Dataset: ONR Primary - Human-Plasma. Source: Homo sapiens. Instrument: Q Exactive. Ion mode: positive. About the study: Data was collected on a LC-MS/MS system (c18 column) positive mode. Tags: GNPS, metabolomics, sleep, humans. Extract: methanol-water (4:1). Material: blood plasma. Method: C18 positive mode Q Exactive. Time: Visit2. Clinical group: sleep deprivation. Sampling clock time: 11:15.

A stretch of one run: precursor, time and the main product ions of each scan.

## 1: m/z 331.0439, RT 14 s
Mass	Relative intensity
80.948	100
287.055	97
82.945	76
225.055	62
243.065	55
96.922	54
56.965	37
269.045	29
305.065	25
140.068	22
261.076	17
199.075	10
214.057	9
98.919	9
134.019	8
191.040	8
142.017	6
211.106	6

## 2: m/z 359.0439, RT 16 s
Mass	Relative intensity
359.044	100
269.048	61
199.991	21
287.059	19
204.024	15
301.038	14
132.003	11
62.982	11
255.033	9
257.048	8
315.053	5
138.052	5
146.019	5
134.019	5
226.007	4
160.035	4
189.061	3
270.051	3

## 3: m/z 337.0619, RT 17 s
Mass	Relative intensity
337.062	100
204.024	30
132.003	19
279.056	18
203.077	14
175.045	10
138.053	8
247.067	7
217.056	7
221.087	6
233.051	6
178.009	6
146.019	5
62.982	4
80.948	4
160.035	4
164.029	4
261.045	3

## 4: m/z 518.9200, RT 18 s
Mass	Relative intensity
403.008	100
460.966	29
80.948	17
96.922	6
404.012	5
112.896	5

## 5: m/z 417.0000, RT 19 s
Mass	Relative intensity
381.026	100
199.990	34
255.033	11
359.044	10
323.020	7
382.030	6
337.035	6
62.982	6
80.948	6
269.048	4

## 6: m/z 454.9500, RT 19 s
Mass	Relative intensity
396.991	100
80.948	37
418.981	26
96.922	7
381.027	6
454.950	6
162.051	3
397.993	3

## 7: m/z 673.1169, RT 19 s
Mass	Relative intensity
337.062	100
315.079	62
381.025	36
204.024	10
199.991	8
338.064	6
279.056	5
203.077	5

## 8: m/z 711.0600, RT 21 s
Mass	Relative intensity
337.062	100
204.023	23
203.077	22
353.037	13
279.056	13
175.044	11
132.003	8
375.015	6
217.057	5
396.994	5
315.080	4
596.437	4
178.009	4
597.160	4
146.020	3
138.052	3
627.386	3

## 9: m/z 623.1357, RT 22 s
Mass	Relative intensity
331.045	100
287.055	46
243.065	21
305.065	19
225.055	17
269.044	12
261.076	6
332.048	6
56.965	5
199.075	5
349.055	5

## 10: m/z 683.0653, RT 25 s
Mass	Relative intensity
315.080	100
390.981	14
408.985	13
91.911	13
72.081	12
316.086	9
353.027	9
173.001	6
134.935	6
95.057	5

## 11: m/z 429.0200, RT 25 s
Mass	Relative intensity
331.045	100
287.055	55
243.065	26
225.055	23
305.065	23
269.044	15
261.075	10
56.965	7
349.056	4
199.075	4
332.047	3

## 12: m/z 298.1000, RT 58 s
Mass	Relative intensity
136.062	100
61.011	11
298.097	6
295.954	6
102.068	4

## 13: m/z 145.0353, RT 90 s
Mass	Relative intensity
122.019	100
84.960	26
118.065	11
97.008	11
102.970	5

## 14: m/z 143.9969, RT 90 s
Mass	Relative intensity
84.960	100
122.019	32
120.024	25
102.970	21
97.008	11
120.981	11

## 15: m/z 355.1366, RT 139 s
Mass	Relative intensity
355.136	100
190.123	44
291.246	8
191.125	7

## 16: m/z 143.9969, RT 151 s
Mass	Relative intensity
84.960	100
122.019	58
120.024	42
102.970	28
97.008	17
120.981	11
79.018	4
78.997	3

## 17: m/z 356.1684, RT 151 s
Mass	Relative intensity
356.170	100
50.944	4
222.956	4
178.814	4
54.027	3

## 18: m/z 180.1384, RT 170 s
Mass	Relative intensity
180.138	100
56.965	82
116.002	34
97.991	30
134.012	28
116.972	16
139.987	6
140.068	5
123.068	3

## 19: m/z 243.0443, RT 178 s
Mass	Relative intensity
197.012	100
215.023	42
179.001	12
198.015	4

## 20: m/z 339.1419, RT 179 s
Mass	Relative intensity
339.141	100
91.913	4
127.075	3
152.959	3
270.996	3
103.955	2

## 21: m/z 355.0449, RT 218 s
Mass	Relative intensity
355.045	100
286.204	2
236.191	2
55.992	2

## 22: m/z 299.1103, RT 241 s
Mass	Relative intensity
271.143	100
299.109	64
284.117	39
221.266	27
69.039	25
56.002	23

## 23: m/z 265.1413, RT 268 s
Mass	Relative intensity
265.141	100
130.848	6
54.009	5
53.058	5
53.004	5

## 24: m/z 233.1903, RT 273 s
Mass	Relative intensity
233.190	100
149.060	35
205.122	18
191.107	9
173.096	7
147.081	7
133.065	5
89.885	4
70.067	4
79.990	4

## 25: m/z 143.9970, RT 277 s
Mass	Relative intensity
122.019	100
84.960	99
121.966	51
79.018	36
120.024	34
88.023	29
102.970	21
97.008	19
120.981	12
56.965	10
60.958	8
62.929	8

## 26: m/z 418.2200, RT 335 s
Mass	Relative intensity
119.085	100
120.089	70
121.092	17
140.038	4

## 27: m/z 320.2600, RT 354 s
Mass	Relative intensity
320.256	100
89.060	21
116.938	6
268.183	6
80.948	6

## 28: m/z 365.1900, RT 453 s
Mass	Relative intensity
301.146	100
319.156	82
299.130	30
281.119	27
279.103	13
302.149	8
283.135	7
324.161	5
320.160	4
337.166	4
72.938	4
297.115	4
324.003	3
342.171	3

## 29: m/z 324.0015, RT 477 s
Mass	Relative intensity
264.988	100
198.953	12
324.002	12
239.009	12
212.970	11
196.999	10
282.997	8
210.906	7
107.058	6
196.939	6
246.090	6
111.996	5
58.889	5

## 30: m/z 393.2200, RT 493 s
Mass	Relative intensity
329.177	100
347.188	48
309.150	25
311.166	21
327.162	19
307.134	14
330.180	8
325.145	7
72.937	5

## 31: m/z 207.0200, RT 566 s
Mass	Relative intensity
115.964	100
133.974	39
184.002	13
165.114	9
165.990	4

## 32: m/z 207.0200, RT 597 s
Mass	Relative intensity
115.964	100
133.975	38
184.002	11
165.991	7
116.972	6
156.991	5

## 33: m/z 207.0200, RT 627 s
Mass	Relative intensity
115.964	100
133.975	37
184.001	10
116.972	6
165.991	6
156.991	5

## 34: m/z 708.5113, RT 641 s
Mass	Relative intensity
495.266	100
439.203	60
551.328	46
607.392	38
383.141	24
57.070	16
663.452	13
496.270	13
327.078	11
608.395	9
440.209	8
664.451	4
552.334	4
625.759	3

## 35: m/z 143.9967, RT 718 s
Mass	Relative intensity
121.966	100
84.960	75
79.018	65
88.023	48
122.019	32
120.965	29
62.929	19
102.970	18
56.965	10
103.956	9
60.958	9
70.013	8
120.980	7
116.972	6
120.024	6
61.928	6
97.008	5
118.968	4

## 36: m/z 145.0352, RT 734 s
Mass	Relative intensity
122.019	100
121.966	50
84.960	19
62.929	9
97.008	8
102.970	5
103.955	5
